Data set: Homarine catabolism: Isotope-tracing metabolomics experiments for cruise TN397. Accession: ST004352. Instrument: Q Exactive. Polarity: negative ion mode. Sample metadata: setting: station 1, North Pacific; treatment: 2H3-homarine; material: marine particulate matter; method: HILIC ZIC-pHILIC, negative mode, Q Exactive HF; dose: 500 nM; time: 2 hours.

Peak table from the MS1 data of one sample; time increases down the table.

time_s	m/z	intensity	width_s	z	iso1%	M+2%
311	164.065	4.5e4	7	-	-	-
312	134.059	6.0e4	8	-	-	-
313	124.047	4.6e4	29	-	-	-
313	114.055	4.4e4	10	-	-	-
314	214.080	1.2e5	13	-	-	-
314	78.966	5.0e4	18	-	-	-
315	93.033	3.1e5	317	-	-	-
315	74.990	7.9e4	15	-	-	-
315	311.169	5.5e4	13	-	-	-
315	91.039	5.2e4	5	-	-	-
316	61.004	9.6e4	18	-	-	-
317	114.935	1.0e5	15	-	-	-
317	473.283	4.7e4	7	-	-	-
318	157.011	5.9e4	27	-	-	-
319	61.009	6.4e4	11	-	-	-
319	172.121	5.8e4	7	-	-	-
320	150.030	7.4e4	4	-	-	-
320	199.170	6.2e4	45	-	-	-
321	109.941	6.0e4	58	-	-	-
321	239.113	4.6e4	41	-	-	-
322	183.067	1.2e5	16	-	-	-
322	112.014	7.3e4	38	-	-	-
322	193.073	6.4e4	11	-	-	-
322	117.045	6.3e4	13	-	-	-
322	121.059	5.6e4	5	-	-	-
322	134.054	5.2e4	8	-	-	-
323	210.059	1.6e5	20	-	-	-
323	135.970	9.5e4	80	-	-	-
323	249.178	5.2e4	8	-	-	-
325	212.236	6.8e4	8	-	-	-
326	76.003	1.2e5	20	-	-	-
326	103.029	4.2e4	10	-	-	-
327	111.055	5.0e5	13	-	-	-
327	161.082	1.6e5	14	-	-	-
327	84.019	1.5e5	12	-	-	-
327	94.003	8.0e4	25	-	-	-
327	147.030	7.0e4	10	-	-	-
327	137.046	6.7e4	10	-	-	-
327	199.073	6.6e4	10	-	-	-
327	105.982	4.8e4	6	-	-	-
327	283.637	4.3e4	16	-	-	-
328	117.019	1.1e5	26	-	-	-
328	211.073	7.5e4	11	-	-	-
328	78.918	6.8e4	27	-	-	-
328	229.084	5.2e4	9	-	-	-
329	169.051	6.5e4	10	-	-	-
329	194.905	5.1e4	23	-	-	-
330	85.028	3.0e5	241	-	-	-
330	207.066	9.0e4	29	-	-	-
330	293.176	8.9e4	68	-	-	-
330	221.154	6.2e4	43	-	-	-
330	248.766	6.0e4	13	-	-	-
331	63.999	1.0e5	143	-	-	-
331	228.089	7.5e4	24	-	-	-
331	171.138	6.0e4	9	-	-	-
331	164.046	5.7e4	11	-	-	-
331	150.030	5.7e4	7	-	-	-
331	139.937	5.4e4	30	-	-	-
331	117.055	4.9e4	24	-	-	-
332	473.283	4.9e4	8	-	-	-
332	99.055	6.2e4	7	-	-	-
332	227.105	5.3e4	9	-	-	-
332	255.100	4.5e4	8	-	-	-
332	93.028	4.4e4	5	-	-	-
332	110.071	4.0e4	9	-	-	-
333	61.036	1.4e5	24	-	-	-
333	146.046	7.9e4	12	-	-	-
333	61.037	7.7e4	18	-	-	-
333	174.067	7.6e4	16	-	-	-
333	82.960	5.9e4	30	-	-	-
333	164.057	4.2e4	13	-	-	-
333	97.003	4.2e4	9	-	-	-
334	183.067	7.8e4	5	-	-	-
334	203.093	6.9e4	17	-	-	-
334	187.073	6.9e4	10	-	-	-
334	146.054	6.3e4	11	-	-	-
335	228.070	6.4e4	21	-	-	-
335	96.044	5.2e4	5	-	-	-
337	213.074	1.3e5	9	-	-	-
337	235.121	1.1e5	70	-	-	-
337	336.328	7.6e4	136	-	-	-
337	114.935	6.6e4	11	-	-	-
338	116.927	2.9e5	123	-	-	-
338	311.169	5.0e4	16	-	-	-
338	78.966	4.7e4	10	-	-	-
339	283.264	5.2e5	407	-	-	-
339	235.953	5.0e4	5	-	-	-
341	61.004	7.2e4	17	-	-	-
341	215.010	4.2e4	6	-	-	-
342	154.061	4.7e4	10	-	-	-
343	79.956	9.2e4	27	-	-	-
343	122.071	1.3e5	11	-	-	-
343	230.105	6.6e4	8	-	-	-
343	119.048	4.9e4	10	-	-	-
344	117.019	8.8e4	6	-	-	-
344	128.034	6.4e4	15	-	-	-
344	83.043	6.2e4	10	-	-	-
344	101.034	6.0e4	14	-	-	-
346	166.062	8.7e4	7	-	-	-
347	117.019	9.3e4	11	-	-	-
347	149.082	8.7e4	27	-	-	-
347	146.046	8.1e4	27	-	-	-
347	91.039	7.3e4	27	-	-	-
347	223.073	4.8e4	7	-	-	-
348	193.073	1.0e5	19	-	-	-
348	94.003	6.9e4	8	-	-	-
348	116.933	5.0e4	14	-	-	-
348	124.005	4.4e4	5	-	-	-
350	96.976	3.7e5	164	-	-	-
351	61.003	1.5e5	11	-	-	-
351	157.011	6.1e4	6	-	-	-
351	228.070	5.5e4	8	-	-	-
351	77.968	4.7e4	26	-	-	-
351	114.055	4.6e4	8	-	-	-
352	140.985	1.4e5	34	-	-	-
352	213.074	1.1e5	6	-	-	-
353	61.027	1.1e5	40	-	-	-
353	134.894	5.6e4	23	-	-	-
353	124.051	4.2e5	7	-	-	-
353	149.054	4.6e4	9	-	-	-
354	186.078	3.7e5	48	-	-	-
354	108.056	3.3e5	27	-	-	-
354	93.008	3.3e5	22	-	-	-
354	177.078	3.1e5	43	-	-	-
354	116.024	2.3e5	5	-	-	-
354	117.020	1.2e5	5	-	-	-
354	121.059	9.1e4	24	-	-	-
354	150.030	8.5e4	27	-	-	-
354	169.051	7.8e4	34	-	-	-
355	90.009	5.4e5	11	-	-	-
355	121.040	3.7e5	5	-	-	-
355	172.062	3.3e5	5	-	-	-
355	119.024	2.5e5	5	-	-	-
355	187.062	1.6e5	13	-	-	-
355	158.046	1.6e5	12	-	-	-
355	173.046	1.6e5	20	-	-	-
355	115.029	1.3e5	5	-	-	-
355	112.051	1.3e5	6	-	-	-
355	213.089	1.3e5	21	-	-	-
355	204.088	1.1e5	15	-	-	-
355	151.050	1.1e5	12	-	-	-
355	199.073	1.0e5	22	-	-	-
355	187.073	9.9e4	32	-	-	-
355	191.057	9.4e4	12	-	-	-
355	178.061	9.4e4	21	-	-	-
355	228.089	9.0e4	5	-	-	-
355	147.030	8.3e4	24	-	-	-
355	227.105	7.7e4	6	-	-	-
355	201.089	7.4e4	43	-	-	-
355	179.057	7.2e4	28	-	-	-
355	154.061	6.8e4	13	-	-	-
355	159.030	6.8e4	11	-	-	-
355	93.020	6.5e4	35	-	-	-
355	248.766	6.3e4	22	-	-	-
355	243.100	5.9e4	15	-	-	-
355	119.043	4.7e4	13	-	-	-
356	61.036	1.3e5	15	-	-	-
356	68.024	7.3e4	18	-	-	-
356	194.939	4.5e4	11	-	-	-
357	61.998	1.6e5	107	-	-	-
357	128.034	6.3e4	8	-	-	-
357	211.912	6.0e4	6	-	-	-
357	215.093	5.0e4	31	-	-	-
358	166.062	1.1e5	9	-	-	-
358	203.093	8.8e4	24	-	-	-
358	205.073	8.5e4	10	-	-	-
358	100.003	7.8e4	44	-	-	-
358	110.071	7.3e4	23	-	-	-
358	176.046	6.8e4	10	-	-	-
358	187.081	6.8e4	7	-	-	-
358	96.044	6.4e4	10	-	-	-
358	97.003	4.9e4	9	-	-	-
359	96.008	1.3e5	11	-	-	-
359	114.935	8.6e4	36	-	-	-
359	134.059	8.1e4	41	-	-	-
360	76.987	5.4e5	7	-	-	-
360	61.001	4.6e5	4	-	-	-
360	98.035	1.6e5	16	-	-	-
360	152.046	1.4e5	12	-	-	-
360	61.027	1.0e5	11	-	-	-
360	139.062	7.3e4	7	-	-	-
360	93.028	7.2e4	8	-	-	-
360	116.034	6.2e4	9	-	-	-
360	96.019	5.9e4	16	-	-	-
360	66.017	5.8e4	8	-	-	-
360	115.014	5.7e4	15	-	-	-
360	157.011	5.6e4	9	-	-	-
360	126.030	5.6e4	30	-	-	-
362	101.060	2.2e5	260	-	-	-
362	214.080	1.1e5	27	-	-	-
362	85.003	7.9e4	9	-	-	-
362	99.055	7.5e4	26	-	-	-
362	194.905	4.7e4	8	-	-	-
363	92.025	4.5e5	6	-	-	-
364	73.016	1.0e5	21	-	-	-
364	189.089	4.4e4	14	-	-	-
365	101.023	7.7e4	35	-	-	-
365	80.024	7.4e4	23	-	-	-
365	117.091	5.6e4	14	-	-	-
365	176.093	5.1e4	7	-	-	-
366	213.074	1.3e5	33	-	-	-
366	95.975	9.4e4	51	-	-	-
366	109.941	6.4e4	76	-	-	-
366	115.006	4.3e4	8	-	-	-
367	78.966	6.4e4	11	-	-	-
367	228.089	4.7e4	8	-	-	-
367	114.055	4.6e4	8	-	-	-
367	239.113	4.3e4	22	-	-	-
368	237.124	4.2e5	263	1	14	-
368	200.057	6.1e4	22	-	-	-
368	211.912	5.7e4	13	-	-	-
368	212.236	5.7e4	5	-	-	-
369	137.940	3.1e5	284	-	-	-
369	249.178	5.9e4	11	-	-	-
370	91.039	2.8e5	18	-	-	-
370	154.086	1.1e5	62	-	-	-
370	77.968	6.3e4	15	-	-	-
370	228.070	5.6e4	28	-	-	-
370	61.010	4.2e4	9	-	-	-
371	199.170	6.7e4	70	-	-	-
372	129.055	5.7e4	27	-	-	-
373	205.159	1.5e5	109	-	-	-
374	248.766	6.3e4	13	-	-	-
375	104.024	1.9e5	12	-	-	-
375	108.044	5.3e4	11	-	-	-
375	151.050	4.7e4	6	-	-	-
375	116.933	4.6e4	14	-	-	-
376	214.081	1.1e5	13	-	-	-
377	119.060	1.9e5	21	-	-	-
377	94.040	1.8e5	10	-	-	-
377	109.051	1.4e5	7	-	-	-
377	179.057	1.4e5	6	-	-	-
377	112.039	1.4e5	8	-	-	-
377	138.030	1.3e5	16	-	-	-
377	94.004	1.3e5	7	-	-	-
377	213.089	1.2e5	11	-	-	-
377	93.045	1.1e5	7	-	-	-
377	80.024	9.6e4	6	-	-	-
377	126.066	9.4e4	6	-	-	-
377	125.071	9.4e4	11	-	-	-
377	193.073	9.0e4	6	-	-	-
377	110.024	8.7e4	26	-	-	-
377	139.061	8.4e4	17	-	-	-
377	146.046	6.5e4	11	-	-	-
377	229.084	5.0e4	17	-	-	-
378	172.007	2.6e5	14	-	-	-
378	115.039	9.1e4	138	-	-	-
378	61.006	8.5e4	11	-	-	-
378	191.057	8.1e4	9	-	-	-
378	78.966	7.8e4	15	-	-	-
378	139.937	5.2e4	37	-	-	-
378	152.082	5.0e4	8	-	-	-
378	311.169	4.4e4	8	-	-	-
379	61.027	1.2e5	16	-	-	-
379	124.054	4.5e4	6	-	-	-
380	97.040	4.5e5	33	-	-	-
380	107.024	4.0e5	16	-	-	-
380	111.019	2.9e5	12	-	-	-
380	84.019	2.3e5	11	-	-	-
380	140.046	1.7e5	9	-	-	-
380	112.051	1.6e5	8	-	-	-
380	107.037	1.4e5	36	-	-	-
380	101.034	8.6e4	7	-	-	-
380	154.061	8.2e4	13	-	-	-
380	126.030	6.7e4	16	-	-	-
380	178.061	5.8e4	6	-	-	-
380	149.054	4.7e4	10	-	-	-
380	148.070	4.5e4	7	-	-	-
380	141.066	4.4e4	9	-	-	-
380	165.041	4.0e4	11	-	-	-
382	139.058	2.1e5	19	-	-	-
384	171.138	6.3e4	49	-	-	-
385	115.006	5.2e4	13	-	-	-
386	173.083	3.1e5	9	-	-	-
386	146.035	2.4e5	9	-	-	-
386	225.089	2.1e5	4	-	-	-
386	198.078	2.0e5	11	-	-	-
386	179.057	2.0e5	4	-	-	-
386	185.083	1.7e5	6	-	-	-
386	184.062	1.5e5	11	-	-	-
386	201.078	1.4e5	5	-	-	-
386	183.067	1.4e5	5	-	-	-
386	117.045	1.2e5	8	-	-	-
386	227.105	9.8e4	11	-	-	-
386	187.073	9.0e4	22	-	-	-
386	92.026	5.8e4	11	-	-	-
386	187.098	5.7e4	10	-	-	-
386	189.089	5.3e4	7	-	-	-
386	103.029	5.0e4	10	-	-	-
386	226.936	4.9e4	8	-	-	-
387	134.071	2.7e5	55	-	-	-
387	61.036	1.1e5	61	-	-	-
387	121.059	6.9e4	35	-	-	-
387	93.028	6.1e4	19	-	-	-
388	61.002	3.7e5	6	-	-	-
388	164.065	5.0e4	24	-	-	-
389	239.113	4.3e4	7	-	-	-
390	61.027	9.7e4	7	-	-	-
390	129.030	4.4e4	4	-	-	-
391	97.040	3.4e5	21	-	-	-
392	108.056	4.1e5	11	-	-	-
392	189.078	3.1e5	9	-	-	-
392	149.046	2.9e5	21	-	-	-
392	200.094	2.9e5	4	-	-	-
392	202.073	2.5e5	9	-	-	-
392	119.024	2.3e5	9	-	-	-
392	133.040	2.3e5	4	-	-	-
392	161.046	2.3e5	9	-	-	-
392	190.073	2.1e5	15	-	-	-
392	178.062	2.1e5	5	-	-	-
392	174.078	2.0e5	9	-	-	-
392	216.089	1.8e5	9	-	-	-
392	215.105	1.8e5	6	-	-	-
392	213.089	1.8e5	9	-	-	-
392	192.089	1.5e5	6	-	-	-
392	149.082	1.4e5	5	-	-	-
392	191.093	1.4e5	8	-	-	-
392	188.093	1.4e5	12	-	-	-
392	201.089	1.4e5	5	-	-	-
392	143.035	1.2e5	12	-	-	-
392	196.062	1.1e5	5	-	-	-
392	158.035	1.1e5	7	-	-	-
392	147.030	1.1e5	9	-	-	-
392	146.054	1.1e5	24	-	-	-
392	176.057	1.1e5	4	-	-	-
392	169.051	1.0e5	13	-	-	-
392	255.100	1.0e5	13	-	-	-
392	211.073	9.4e4	13	-	-	-
392	178.073	9.1e4	24	-	-	-
392	205.073	8.8e4	13	-	-	-
392	108.032	8.8e4	7	-	-	-
392	176.093	8.2e4	8	-	-	-
392	141.066	7.5e4	12	-	-	-
392	134.046	7.4e4	17	-	-	-
392	176.046	6.3e4	14	-	-	-
392	108.044	6.0e4	11	-	-	-
392	61.043	5.9e4	6	-	-	-
392	237.089	5.4e4	12	-	-	-
394	93.019	5.8e4	28	-	-	-
395	61.009	5.9e4	20	-	-	-
395	103.029	4.9e4	8	-	-	-
395	128.034	1.2e5	7	-	-	-
395	117.020	1.0e5	14	-	-	-
396	76.987	2.9e5	13	-	-	-
397	112.059	4.1e4	5	-	-	-
398	61.027	8.3e4	11	-	-	-
398	99.055	7.8e4	30	-	-	-
398	61.037	6.9e4	16	-	-	-
398	100.003	6.0e4	38	-	-	-
398	82.960	4.9e4	23	-	-	-
399	115.006	5.3e4	5	-	-	-
399	78.966	4.9e4	6	-	-	-
400	77.968	5.9e4	32	-	-	-
400	173.957	4.9e4	6	-	-	-
401	129.030	5.2e4	25	-	-	-
402	230.105	5.7e4	8	-	-	-
402	163.098	5.0e4	7	-	-	-
402	96.019	4.9e4	16	-	-	-
403	213.089	7.7e4	11	-	-	-
403	228.089	5.9e4	13	-	-	-
404	130.040	4.5e5	12	-	-	-
404	471.944	6.7e4	9	-	-	-
404	108.044	6.1e4	9	-	-	-
404	90.970	5.2e4	15	-	-	-
404	180.077	5.1e4	14	-	-	-
404	132.019	5.0e4	5	-	-	-
405	117.019	8.3e4	11	-	-	-
405	179.093	4.1e4	8	-	-	-
405	169.097	2.2e5	83	-	-	-
405	94.003	6.6e4	6	-	-	-
406	139.062	1.0e5	5	-	-	-
406	154.061	9.0e4	17	-	-	-
406	137.082	7.5e4	10	-	-	-
406	141.066	7.2e4	8	-	-	-
406	96.044	7.0e4	25	-	-	-
406	112.014	6.7e4	33	-	-	-
406	123.030	6.2e4	27	-	-	-
406	243.100	5.8e4	7	-	-	-
406	124.059	5.0e4	11	-	-	-
407	61.027	9.1e4	18	-	-	-
407	119.034	5.4e4	8	-	-	-
407	336.328	4.1e4	9	-	-	-
408	147.030	9.1e4	8	-	-	-
408	191.057	9.0e4	21	-	-	-
408	110.071	8.2e4	13	-	-	-
408	80.024	5.8e4	4	-	-	-
408	143.035	5.4e4	9	-	-	-
409	61.017	4.0e5	5	-	-	-
412	208.110	4.8e4	12	-	-	-
413	116.927	2.7e5	67	-	-	-
413	159.029	1.1e5	14	-	-	-
413	126.986	5.1e4	8	-	-	-
413	221.154	4.2e4	10	-	-	-
414	61.005	5.7e4	16	-	-	-
415	243.100	6.0e4	19	-	-	-
415	115.014	4.3e4	10	-	-	-
416	114.935	6.1e4	5	-	-	-
416	116.933	5.3e4	15	-	-	-
416	129.038	1.4e5	16	-	-	-
416	471.943	8.0e4	6	-	-	-
